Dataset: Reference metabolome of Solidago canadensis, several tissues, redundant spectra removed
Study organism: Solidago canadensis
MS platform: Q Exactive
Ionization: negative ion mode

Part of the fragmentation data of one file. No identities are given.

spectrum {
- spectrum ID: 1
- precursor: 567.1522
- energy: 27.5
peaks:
59.0126 18
111.0079 6
132.0210 24
134.0366 42
147.0445 15
149.0602 9
158.0368 6
160.0160 90
175.0396 100
176.0429 7
178.0267 7
193.0503 56
507.1323 5
567.1516 19
}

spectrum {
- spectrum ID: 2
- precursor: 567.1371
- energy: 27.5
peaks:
59.0126 3
71.0128 4
85.0285 3
93.0336 16
108.0208 47
109.0288 10
137.0238 25
152.0110 100
153.0174 5
163.0396 4
429.1046 14
447.1156 14
567.1367 81
}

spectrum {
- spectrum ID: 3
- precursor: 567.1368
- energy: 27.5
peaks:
59.0127 4
78.9580 6
93.0336 81
96.9687 5
108.0208 42
109.0290 11
137.0238 98
152.0109 100
153.0182 5
233.0945 4
429.1045 88
430.1077 9
447.1152 4
567.1368 56
}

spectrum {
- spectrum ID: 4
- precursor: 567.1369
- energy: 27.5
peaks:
78.9579 18
85.0284 4
93.0336 75
96.9687 16
108.0208 42
109.0288 11
137.0237 94
152.0109 97
153.0180 6
233.0950 19
234.0981 9
429.1045 100
430.1084 9
567.1365 69
}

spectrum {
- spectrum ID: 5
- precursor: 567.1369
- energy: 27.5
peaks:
71.0128 3
85.0284 4
93.0336 17
96.9591 4
108.0208 49
109.0290 9
137.0238 24
152.0109 100
153.0181 5
163.0392 4
191.0561 7
429.1048 13
447.1163 14
567.1367 72
}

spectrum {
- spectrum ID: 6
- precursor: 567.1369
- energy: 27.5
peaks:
59.0127 15
71.0127 10
89.0234 15
101.0235 6
119.0343 6
121.0287 10
123.0081 12
124.0160 30
125.0239 16
149.9954 48
168.0060 100
169.0115 6
209.0820 7
567.1367 100
}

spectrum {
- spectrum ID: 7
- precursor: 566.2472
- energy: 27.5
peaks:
59.0127 69
61.9872 100
71.0127 9
73.0283 3
85.0285 5
89.0234 3
101.0234 5
113.0235 5
191.0544 4
331.1918 3
399.2396 13
417.2504 12
459.2605 7
471.2244 5
}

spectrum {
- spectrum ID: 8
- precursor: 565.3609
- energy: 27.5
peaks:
59.0126 100
71.0127 3
151.0759 2
195.0661 10
445.3180 7
463.3292 2
505.3399 2
}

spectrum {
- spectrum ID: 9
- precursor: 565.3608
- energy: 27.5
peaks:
59.0127 37
71.0127 29
73.0284 10
83.0127 5
85.0285 15
89.0234 9
99.0079 4
101.0235 23
113.0236 12
161.0452 9
191.0560 4
343.2858 4
505.3394 100
506.3427 19
}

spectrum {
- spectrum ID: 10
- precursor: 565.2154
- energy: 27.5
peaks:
59.0127 43
71.0128 27
73.0284 7
75.0077 27
85.0285 27
87.0077 9
89.0234 10
99.0078 9
113.0236 29
116.9278 9
191.0560 10
505.3389 9
521.2253 100
522.2299 14
}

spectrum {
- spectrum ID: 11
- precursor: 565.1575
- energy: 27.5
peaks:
71.0128 5
78.9579 18
91.0543 4
96.9686 15
108.0208 46
109.0289 11
152.0109 100
153.0174 5
163.0395 4
233.0950 30
429.1046 12
447.1153 46
448.1179 4
565.1573 61
}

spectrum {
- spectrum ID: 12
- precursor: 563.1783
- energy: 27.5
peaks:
59.0127 3
71.0127 6
85.0284 2
101.0234 4
133.0288 29
134.0371 7
135.0445 100
136.0478 5
161.0239 79
162.0273 4
179.0346 63
180.0378 3
191.0559 2
563.1782 69
}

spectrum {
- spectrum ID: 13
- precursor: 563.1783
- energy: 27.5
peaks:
59.0126 5
71.0127 7
85.0284 4
101.0235 6
113.0236 4
133.0288 17
134.0368 7
135.0444 100
136.0478 5
161.0238 50
179.0345 60
180.0378 3
191.0557 3
563.1778 48
}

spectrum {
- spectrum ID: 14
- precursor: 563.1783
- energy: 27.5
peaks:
59.0126 5
71.0127 7
85.0284 4
101.0235 6
113.0236 4
133.0288 17
134.0368 7
135.0444 100
136.0478 5
161.0238 50
179.0345 60
180.0378 3
191.0557 3
563.1778 48
}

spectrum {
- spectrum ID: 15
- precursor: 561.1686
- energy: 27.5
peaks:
59.0126 13
69.0334 5
71.0127 9
85.0284 11
87.0077 41
89.0234 9
97.0284 6
101.0233 7
111.0080 6
129.0186 7
179.0555 10
219.0510 100
220.0547 5
341.1098 10
}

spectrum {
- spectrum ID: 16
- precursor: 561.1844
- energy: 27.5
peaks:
81.0335 4
96.9592 5
109.0651 2
111.0443 4
125.0238 6
151.0760 33
195.0663 100
196.0696 5
219.0664 18
237.0771 6
357.1200 16
399.1306 12
}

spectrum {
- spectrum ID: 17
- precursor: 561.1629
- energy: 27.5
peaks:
59.0126 5
72.9920 36
113.0236 5
119.0494 100
120.0527 5
121.0287 27
145.0288 6
161.0241 3
163.0396 80
164.0430 4
277.0720 3
439.1254 36
440.1296 5
561.1619 13
}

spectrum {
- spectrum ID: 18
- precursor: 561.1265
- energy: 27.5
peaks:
59.0127 8
61.9872 12
71.0126 3
93.0336 3
133.0289 42
135.0446 20
151.0395 16
161.0240 100
162.0272 5
179.0348 12
191.0560 7
365.0884 20
517.1365 33
518.1395 6
}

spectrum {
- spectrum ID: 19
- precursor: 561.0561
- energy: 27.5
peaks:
79.9563 3
81.0335 3
95.0128 3
96.9591 100
111.0442 3
125.0237 5
151.0759 30
195.0660 96
196.0695 4
219.0663 14
237.0770 6
357.1197 9
399.1302 16
463.0899 2
}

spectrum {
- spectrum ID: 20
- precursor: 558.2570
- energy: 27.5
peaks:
59.0126 15
61.9872 100
71.0127 3
89.0233 2
498.2700 3
}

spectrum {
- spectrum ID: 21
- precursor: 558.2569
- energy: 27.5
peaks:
59.0126 4
61.9872 100
}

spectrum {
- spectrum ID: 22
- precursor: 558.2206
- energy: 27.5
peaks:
59.0127 6
61.9872 100
71.0127 2
133.0288 21
135.0445 7
161.0239 82
162.0273 5
179.0346 4
495.2246 71
496.2282 11
}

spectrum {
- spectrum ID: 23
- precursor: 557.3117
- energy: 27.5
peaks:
59.0126 25
61.9872 5
71.0126 8
93.0336 4
96.9591 100
101.0236 4
108.0209 5
127.0758 8
152.0111 8
161.0241 7
175.0395 5
191.0558 11
521.3342 16
557.3097 56
}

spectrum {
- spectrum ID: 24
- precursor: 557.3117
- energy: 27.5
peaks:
59.0126 25
61.9872 5
71.0126 8
93.0336 4
96.9591 100
101.0236 4
108.0209 5
127.0758 8
152.0111 8
161.0241 7
175.0395 5
191.0558 11
521.3342 16
557.3097 56
}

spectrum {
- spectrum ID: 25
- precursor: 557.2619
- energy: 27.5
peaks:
59.0127 100
61.9872 33
71.0128 22
73.0284 12
85.0285 14
93.0337 13
101.0235 14
113.0237 10
117.0337 13
137.0238 54
145.0291 37
163.0394 17
513.2712 75
557.2610 35
}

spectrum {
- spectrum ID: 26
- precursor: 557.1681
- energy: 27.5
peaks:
59.0126 3
61.9872 3
117.0338 34
119.0494 22
143.0496 7
145.0289 100
146.0324 5
148.0524 10
163.0396 31
163.0758 4
187.0399 14
349.0936 6
513.1778 20
514.1810 4
}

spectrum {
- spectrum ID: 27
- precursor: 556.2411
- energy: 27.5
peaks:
61.9872 100
}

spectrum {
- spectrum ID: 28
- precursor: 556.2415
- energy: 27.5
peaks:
59.0127 21
61.9872 100
71.0127 4
89.0235 5
101.0236 2
119.0342 2
496.2648 6
}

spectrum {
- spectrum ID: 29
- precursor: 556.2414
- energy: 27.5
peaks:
61.9872 100
}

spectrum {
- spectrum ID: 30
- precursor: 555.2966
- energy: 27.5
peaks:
59.0127 100
61.9872 31
71.0127 38
134.0369 29
155.1073 32
161.0242 21
181.0503 50
191.0560 32
193.0506 32
196.0740 41
199.0973 30
211.0974 59
519.3184 57
555.2922 99
}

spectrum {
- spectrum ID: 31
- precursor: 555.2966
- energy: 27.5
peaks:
59.0127 100
61.9872 31
71.0127 38
134.0369 29
155.1073 32
161.0242 21
181.0503 50
191.0560 32
193.0506 32
196.0740 41
199.0973 30
211.0974 59
519.3184 57
555.2922 99
}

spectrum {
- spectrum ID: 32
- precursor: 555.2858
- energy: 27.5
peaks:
71.0128 5
78.9848 5
79.9563 7
80.9641 53
94.9799 12
106.9800 3
125.0240 3
134.9751 4
148.9908 5
152.9860 4
164.9860 11
225.0077 14
299.0445 4
555.2857 100
}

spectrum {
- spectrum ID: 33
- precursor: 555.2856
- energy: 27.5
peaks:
71.0127 8
78.9849 6
79.9563 8
80.9641 66
94.9799 16
122.9753 3
134.9752 5
148.9909 6
152.9857 6
164.9859 12
206.9967 3
225.0076 17
299.0447 4
555.2855 100
}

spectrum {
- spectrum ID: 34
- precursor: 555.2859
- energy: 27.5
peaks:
71.0127 6
78.9848 6
79.9563 8
80.9641 59
94.9799 14
101.0235 3
125.0237 4
134.9752 5
148.9908 6
152.9859 6
164.9859 12
225.0076 18
299.0453 3
555.2856 100
}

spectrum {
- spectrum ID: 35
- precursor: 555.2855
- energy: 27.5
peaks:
71.0127 7
78.9848 6
79.9562 11
80.9641 65
94.9798 15
106.9800 4
122.9750 4
134.9749 5
148.9906 5
152.9854 5
164.9858 13
225.0075 17
299.0452 4
555.2852 100
}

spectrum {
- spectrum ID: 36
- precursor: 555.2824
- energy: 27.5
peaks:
59.0126 100
71.0127 33
93.0335 43
97.0285 20
101.0234 20
111.0078 18
195.0812 30
201.0402 65
243.0513 18
249.0923 36
261.0620 65
293.0827 26
333.2077 25
495.2611 31
}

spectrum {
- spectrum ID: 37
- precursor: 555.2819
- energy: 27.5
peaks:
59.0127 81
71.0127 21
73.0283 6
85.0284 8
89.0235 7
99.0078 5
101.0235 15
113.0236 9
135.0445 100
137.0238 7
161.0451 13
191.0558 5
333.2081 10
495.2614 25
}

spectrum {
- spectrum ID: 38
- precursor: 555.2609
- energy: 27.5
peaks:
93.0336 11
95.0493 4
105.0337 15
111.0443 5
133.0288 100
134.0319 5
155.0344 4
173.0453 20
177.0189 32
191.0558 3
351.0729 6
381.2078 61
382.2112 8
555.2608 16
}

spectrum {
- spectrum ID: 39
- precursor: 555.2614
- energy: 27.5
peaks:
93.0336 8
95.0493 4
105.0337 15
111.0443 4
133.0289 100
134.0320 4
155.0346 4
173.0452 18
177.0190 35
309.2231 7
351.0729 7
381.2078 55
382.2112 8
555.2609 15
}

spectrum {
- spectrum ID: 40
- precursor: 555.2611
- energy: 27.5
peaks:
67.0178 16
87.0077 20
93.0336 100
105.0337 9
109.0286 11
111.0444 15
133.0288 81
135.0445 18
173.0451 83
177.0190 29
191.0558 40
215.0560 37
351.0728 84
555.2609 92
}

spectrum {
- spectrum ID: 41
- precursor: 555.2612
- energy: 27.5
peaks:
93.0336 9
95.0492 4
105.0337 15
111.0443 4
133.0288 100
134.0318 4
155.0344 4
173.0451 17
177.0189 35
309.2230 2
351.0727 8
381.2078 62
382.2112 9
555.2612 17
}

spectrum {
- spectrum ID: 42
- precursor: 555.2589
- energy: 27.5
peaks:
59.0126 33
71.0127 22
78.9579 70
89.0234 31
96.9686 55
101.0235 13
113.0236 11
119.0342 15
141.0915 15
161.0449 6
179.0558 20
183.0659 8
233.0950 100
321.1560 30
}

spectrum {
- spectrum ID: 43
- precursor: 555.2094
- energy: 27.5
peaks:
59.0127 32
61.9872 17
71.0127 12
89.0234 10
101.0236 8
127.0758 9
133.0289 31
134.0370 8
135.0445 100
161.0239 97
179.0346 60
477.2506 9
493.2093 13
555.2088 79
}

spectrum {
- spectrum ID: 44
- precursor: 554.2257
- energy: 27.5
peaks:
59.0127 3
61.9872 100
314.1853 3
331.1916 2
332.1959 5
}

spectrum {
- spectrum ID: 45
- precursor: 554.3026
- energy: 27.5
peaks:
78.9579 6
93.0336 10
133.0288 8
173.0451 7
177.0190 3
191.0556 4
215.0562 3
242.0802 2
279.2334 100
280.2368 10
351.0727 7
504.3106 38
505.3136 6
}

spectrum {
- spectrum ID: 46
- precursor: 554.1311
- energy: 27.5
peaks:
93.0335 7
135.0445 42
147.0445 26
152.0109 8
161.0237 8
173.0239 9
173.0453 15
174.0556 18
179.0345 35
191.0558 100
200.0351 21
218.0458 38
353.0886 37
392.0996 51
}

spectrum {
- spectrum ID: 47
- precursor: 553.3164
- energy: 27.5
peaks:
50.9885 19
59.0126 39
61.9872 100
78.9578 41
116.0128 21
136.1286 21
166.9395 21
179.0345 28
255.2323 28
277.2178 42
364.0459 22
509.4754 29
}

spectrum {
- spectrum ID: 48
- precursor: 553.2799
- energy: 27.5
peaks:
59.0126 2
78.9579 56
96.9686 47
233.0949 100
234.0982 7
}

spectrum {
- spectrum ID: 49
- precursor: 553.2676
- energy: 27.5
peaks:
59.0127 100
71.0127 28
85.0285 7
89.0234 48
101.0235 18
113.0236 17
119.0342 21
143.0344 6
161.0452 6
179.0558 19
191.0710 7
313.1817 37
314.1852 5
493.2453 14
}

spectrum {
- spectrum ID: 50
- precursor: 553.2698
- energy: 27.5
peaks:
71.0127 8
78.9848 5
79.9563 10
80.9641 60
94.9798 15
122.9750 4
134.9750 5
148.9907 6
152.9856 5
164.9858 11
225.0075 16
279.2336 8
504.3114 7
553.2698 100
}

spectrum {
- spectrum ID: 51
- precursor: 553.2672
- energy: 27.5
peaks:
59.0127 23
119.0495 2
120.9958 14
123.0445 3
135.0446 10
136.0524 6
151.0398 2
151.0760 4
195.0661 100
196.0697 6
213.1498 5
331.1929 3
553.2698 3
}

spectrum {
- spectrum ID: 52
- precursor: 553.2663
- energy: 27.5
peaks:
81.0334 4
111.0442 3
125.0237 5
151.0759 23
195.0660 100
196.0694 6
227.0673 4
261.0553 5
}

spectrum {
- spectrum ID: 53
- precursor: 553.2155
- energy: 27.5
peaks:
59.0126 45
71.0127 25
75.0076 30
85.0285 31
113.0236 28
119.0495 16
133.0288 42
135.0445 43
145.0289 17
161.0239 89
163.0396 17
179.0346 48
509.2250 100
510.2290 13
}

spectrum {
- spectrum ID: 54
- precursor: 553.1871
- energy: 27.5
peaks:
59.0127 25
78.9580 26
93.0336 35
96.9687 19
108.0208 15
119.0495 95
137.0239 22
152.0110 24
155.0346 15
163.0397 91
211.0765 77
233.0950 18
281.0312 17
319.0831 100
}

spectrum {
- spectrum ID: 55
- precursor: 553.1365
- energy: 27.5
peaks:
59.0127 29
71.0127 11
93.0336 12
95.0493 10
119.0495 34
139.0395 12
163.0396 32
210.0685 13
211.0764 100
281.0309 24
283.0983 10
327.0881 12
493.1154 18
553.1367 10
}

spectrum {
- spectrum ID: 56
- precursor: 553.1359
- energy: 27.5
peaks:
59.0127 28
93.0336 11
95.0493 10
119.0495 31
135.0446 10
139.0395 11
163.0396 28
191.0559 18
210.0686 11
211.0765 100
281.0309 20
327.0878 10
493.1157 17
553.1404 14
}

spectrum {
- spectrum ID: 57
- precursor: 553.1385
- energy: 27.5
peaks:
59.0127 20
71.0128 4
117.0338 34
119.0495 53
129.0186 5
143.0497 11
145.0289 100
146.0323 5
163.0396 48
187.0395 5
211.0765 14
329.0674 4
365.0886 9
553.1369 26
}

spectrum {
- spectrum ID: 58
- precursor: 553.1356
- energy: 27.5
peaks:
59.0127 14
87.0078 7
117.0338 33
119.0495 55
129.0187 6
143.0497 30
145.0289 100
146.0323 6
163.0396 49
187.0398 10
201.0402 5
337.1092 8
365.0884 24
553.1368 25
}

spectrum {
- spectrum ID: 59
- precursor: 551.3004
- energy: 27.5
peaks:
59.0126 46
74.0204 22
78.9580 53
99.0440 24
152.9956 39
279.2337 100
551.3013 63
}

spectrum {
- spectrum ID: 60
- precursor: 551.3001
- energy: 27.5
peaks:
59.0127 52
78.9580 20
83.0491 4
85.0283 2
96.9687 16
99.0440 4
101.0600 4
109.0650 5
137.0966 4
191.0561 2
233.0952 12
317.1976 100
318.2011 10
507.2834 3
}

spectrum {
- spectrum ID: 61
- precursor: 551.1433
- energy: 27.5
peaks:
108.0208 51
109.0292 7
121.0287 24
135.0443 5
152.0109 100
153.0187 5
191.0558 8
300.0281 6
301.0321 7
302.0350 8
353.0885 5
429.1048 15
507.1058 11
551.1411 67
}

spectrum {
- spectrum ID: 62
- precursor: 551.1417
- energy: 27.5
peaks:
85.0284 3
108.0208 49
109.0290 10
121.0287 24
135.0444 7
152.0109 100
153.0163 5
163.0396 4
179.0345 8
191.0558 15
353.0883 10
429.1045 29
430.1080 3
551.1415 79
}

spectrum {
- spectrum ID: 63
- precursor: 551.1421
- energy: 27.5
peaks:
85.0285 2
108.0209 60
109.0291 12
121.0288 25
152.0110 100
153.0157 5
163.0394 4
429.1047 26
430.1083 3
551.1423 68
}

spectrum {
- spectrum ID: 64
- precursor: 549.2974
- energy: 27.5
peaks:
79.9563 2
96.9592 100
}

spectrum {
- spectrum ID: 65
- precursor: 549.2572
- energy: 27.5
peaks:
59.0127 47
71.0127 29
73.0284 12
78.9579 7
85.0285 11
89.0234 24
99.0079 8
101.0235 21
113.0236 11
134.0367 16
178.0268 10
191.0560 8
193.0504 39
549.2546 100
}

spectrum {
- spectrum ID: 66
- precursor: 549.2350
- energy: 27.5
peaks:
59.0126 34
71.0127 6
132.0210 19
133.0289 8
134.0367 26
149.0601 6
160.0160 87
161.0225 7
175.0396 95
193.0504 29
202.0267 6
217.0506 17
349.2018 7
549.2358 100
}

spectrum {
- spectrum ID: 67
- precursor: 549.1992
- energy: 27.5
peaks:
59.0127 6
89.0387 2
105.0338 3
133.0288 9
177.0190 100
178.0224 5
549.1989 12
}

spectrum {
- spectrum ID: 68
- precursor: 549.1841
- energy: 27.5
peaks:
59.0127 11
134.0367 62
135.0397 3
149.0603 21
151.0606 4
160.0163 7
175.0396 11
178.0269 10
193.0504 100
194.0534 6
235.0613 3
327.1091 45
328.1118 4
355.1043 13
}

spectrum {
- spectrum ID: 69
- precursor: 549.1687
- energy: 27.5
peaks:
59.0126 19
71.0127 7
72.9920 6
73.0284 4
78.9580 23
85.0285 3
89.0234 7
96.9687 22
113.0236 5
117.0185 100
133.0137 9
191.0559 3
207.0517 100
208.0509 4
}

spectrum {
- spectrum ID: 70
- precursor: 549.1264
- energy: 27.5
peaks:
59.0126 32
125.0237 12
132.0210 21
133.0288 17
134.0367 90
149.0603 12
160.0161 98
161.0239 23
175.0396 100
178.0268 12
191.0561 17
193.0503 93
379.1043 30
505.1374 42
}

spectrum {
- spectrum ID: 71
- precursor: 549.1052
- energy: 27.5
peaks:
119.0495 2
121.0287 100
122.0320 3
165.0188 49
166.0222 2
181.0655 3
191.0558 3
197.0604 2
549.1051 32
}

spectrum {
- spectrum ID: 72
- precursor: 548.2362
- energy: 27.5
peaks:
59.0127 47
61.9872 100
71.0127 5
85.0286 4
93.0336 3
101.0235 4
113.0236 3
119.0496 5
145.0288 3
163.0395 5
173.0451 3
191.0559 6
399.2403 4
441.2502 3
}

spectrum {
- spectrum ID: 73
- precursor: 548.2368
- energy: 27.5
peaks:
59.0127 45
61.9872 100
71.0127 6
85.0285 3
93.0337 5
101.0236 5
119.0495 9
145.0289 5
163.0396 10
164.0431 3
173.0452 5
191.0559 10
399.2395 3
441.2510 4
}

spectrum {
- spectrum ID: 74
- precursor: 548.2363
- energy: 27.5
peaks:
59.0127 86
60.0160 4
61.9872 100
71.0128 11
85.0285 5
87.0078 4
101.0235 7
113.0236 6
161.0450 3
191.0560 5
441.2502 3
487.3293 4
488.3325 12
506.3438 5
}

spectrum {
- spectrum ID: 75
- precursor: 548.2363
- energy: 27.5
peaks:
59.0127 21
61.9872 100
71.0127 6
73.0284 6
83.0128 2
101.0236 8
113.0235 3
161.0246 2
161.0450 4
}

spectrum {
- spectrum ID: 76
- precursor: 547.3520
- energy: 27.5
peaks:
59.0127 100
61.9872 12
71.0127 15
73.0284 4
85.0285 10
101.0236 9
113.0236 10
161.0450 5
177.0190 13
191.0561 4
343.2857 5
487.3289 42
488.3326 7
505.3397 14
}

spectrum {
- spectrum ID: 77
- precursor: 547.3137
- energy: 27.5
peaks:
59.0126 100
61.9871 21
69.9130 5
71.0127 9
73.0286 3
78.9580 15
85.0285 5
96.9687 4
101.0234 5
161.0229 5
177.0192 3
191.0560 5
443.3024 14
461.3135 8
}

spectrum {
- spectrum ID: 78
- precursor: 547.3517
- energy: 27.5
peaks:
59.0127 100
71.0127 16
73.0284 4
83.0128 3
85.0285 9
89.0234 3
101.0235 8
113.0236 13
143.0344 5
161.0451 5
343.2860 3
487.3287 39
488.3320 7
505.3395 15
}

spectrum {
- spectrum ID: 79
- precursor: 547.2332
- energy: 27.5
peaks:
59.0126 11
61.9872 10
85.0285 2
97.0649 42
160.0158 2
175.0398 2
331.1922 16
332.1957 2
349.2026 100
350.2062 12
547.2303 9
}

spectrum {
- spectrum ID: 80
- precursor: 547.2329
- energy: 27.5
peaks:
59.0126 6
127.0758 18
133.0287 3
161.0240 8
191.0557 4
191.0714 8
205.0870 7
313.1818 8
331.1924 43
332.1956 6
349.2029 100
350.2062 14
355.0833 5
547.2327 19
}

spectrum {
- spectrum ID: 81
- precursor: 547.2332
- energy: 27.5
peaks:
59.0127 82
61.9872 17
71.0128 20
93.0336 17
96.9592 38
119.0495 13
127.0757 28
163.0397 13
173.0452 21
191.0561 36
331.1926 32
347.1869 20
349.2029 47
547.2321 100
}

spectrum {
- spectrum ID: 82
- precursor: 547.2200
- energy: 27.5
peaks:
59.0126 6
71.0127 2
78.9580 3
96.9592 6
117.0338 27
119.0494 25
143.0495 10
145.0289 100
146.0321 5
163.0396 42
187.0398 23
503.2298 68
504.2336 11
}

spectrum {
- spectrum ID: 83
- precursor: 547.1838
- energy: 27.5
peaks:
59.0126 4
71.0127 5
71.0491 5
117.0338 23
119.0495 28
145.0289 100
146.0323 5
163.0396 44
189.0920 5
329.1770 7
331.1920 8
347.1871 24
348.1902 5
547.1779 24
}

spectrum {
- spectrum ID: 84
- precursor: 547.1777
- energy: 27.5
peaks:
78.9579 93
99.9248 29
110.9844 17
115.9199 21
116.9277 16
167.0112 8
179.8920 27
180.9003 18
193.9077 44
194.9159 16
196.8948 100
279.2336 9
529.1674 18
547.1783 96
}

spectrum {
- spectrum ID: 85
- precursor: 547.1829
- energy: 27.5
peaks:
121.0287 100
122.0320 4
}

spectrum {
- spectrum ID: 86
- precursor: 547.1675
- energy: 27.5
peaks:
96.9590 7
101.0598 5
123.0079 11
124.0158 29
125.0238 21
135.0443 6
149.9953 46
161.0238 5
168.0059 98
169.0109 7
191.0558 20
195.0119 6
373.0966 7
547.1675 100
}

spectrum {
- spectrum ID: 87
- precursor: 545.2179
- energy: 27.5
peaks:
59.0107 5
59.0140 10
71.0143 4
85.0302 4
93.0355 3
113.0256 3
173.0450 5
191.0559 11
217.1599 14
259.2073 3
303.1971 19
347.1871 100
348.1905 12
545.2135 17
}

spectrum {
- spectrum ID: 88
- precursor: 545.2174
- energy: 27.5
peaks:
59.0127 4
71.0491 18
97.0285 4
123.0807 10
127.0756 7
161.0239 8
189.0918 20
191.0556 4
263.1293 7
303.1971 4
329.1763 16
347.1870 100
348.1903 12
545.2180 6
}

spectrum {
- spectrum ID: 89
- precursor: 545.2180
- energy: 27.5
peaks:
59.0126 10
71.0127 5
71.0491 16
96.9592 24
123.0807 9
127.0755 7
189.0919 15
191.0559 27
263.1294 7
329.1765 25
347.1872 100
348.1902 13
353.1402 6
545.2170 10
}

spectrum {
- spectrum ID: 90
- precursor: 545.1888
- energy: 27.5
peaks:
59.0126 9
71.0127 6
85.0284 7
93.0336 7
108.0208 47
109.0291 9
115.0756 16
152.0109 94
153.0162 5
163.0397 5
173.0450 6
191.0558 23
429.1042 11
545.1884 100
}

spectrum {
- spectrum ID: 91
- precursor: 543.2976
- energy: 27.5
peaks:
59.0127 100
}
